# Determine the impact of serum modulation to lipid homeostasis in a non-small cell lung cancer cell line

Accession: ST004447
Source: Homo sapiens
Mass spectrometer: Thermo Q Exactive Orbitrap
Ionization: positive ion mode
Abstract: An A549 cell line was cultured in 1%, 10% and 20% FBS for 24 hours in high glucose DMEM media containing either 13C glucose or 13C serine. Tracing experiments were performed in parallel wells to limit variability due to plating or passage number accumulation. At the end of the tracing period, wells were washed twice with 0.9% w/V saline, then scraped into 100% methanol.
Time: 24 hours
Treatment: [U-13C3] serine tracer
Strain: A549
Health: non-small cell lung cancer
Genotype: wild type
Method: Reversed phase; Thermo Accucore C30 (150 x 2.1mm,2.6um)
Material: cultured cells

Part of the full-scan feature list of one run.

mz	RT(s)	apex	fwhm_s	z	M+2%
762.526	1078	4.3e5	8	-	-
603.534	1078	3.4e5	8	1	-
702.587	1078	2.5e5	5	-	-
881.594	1078	1.9e5	7	-	-
865.526	1078	1.6e5	25	-	-
635.463	1078	1.4e5	5	-	-
383.399	1078	1.4e5	6	-	-
670.241	1078	1.3e5	7	-	-
341.099	1078	1.2e5	14	-	-
326.128	1078	1.1e5	9	-	-
588.352	1078	1.0e5	8	-	-
341.108	1078	5.5e5	47	-	-
672.495	1078	3.4e5	5	1	-
250.085	1078	1.9e5	21	-	-
388.393	1078	1.4e5	45	-	-
372.318	1078	1.2e5	18	-	-
686.510	1078	1.1e5	3	-	-
254.160	1078	1.1e5	5	-	-
378.212	1078	1.0e5	4	-	-
358.367	1078	9.2e4	9	-	-
299.061	1079	3.5e5	40	-	-
813.546	1079	2.9e5	5	-	-
812.540	1079	2.3e5	6	-	-
549.414	1079	1.2e5	4	-	-
236.221	1079	1.0e5	13	-	-
322.174	1079	9.6e4	6	-	-
1341.587	1080	6.4e5	4	1	-
630.508	1080	5.1e5	7	1	-
730.573	1080	4.8e5	11	-	-
601.518	1080	3.3e5	8	1	-
271.168	1080	2.7e5	17	-	-
480.156	1080	2.6e5	48	-	-
303.143	1080	2.5e5	291	-	-
360.323	1080	2.1e5	19	-	-
572.326	1080	2.0e5	35	-	-
726.575	1080	1.6e5	4	-	-
724.569	1080	1.5e5	7	-	-
355.367	1080	1.5e5	6	-	-
417.729	1080	1.5e5	7	-	-
604.348	1080	1.2e5	6	-	-
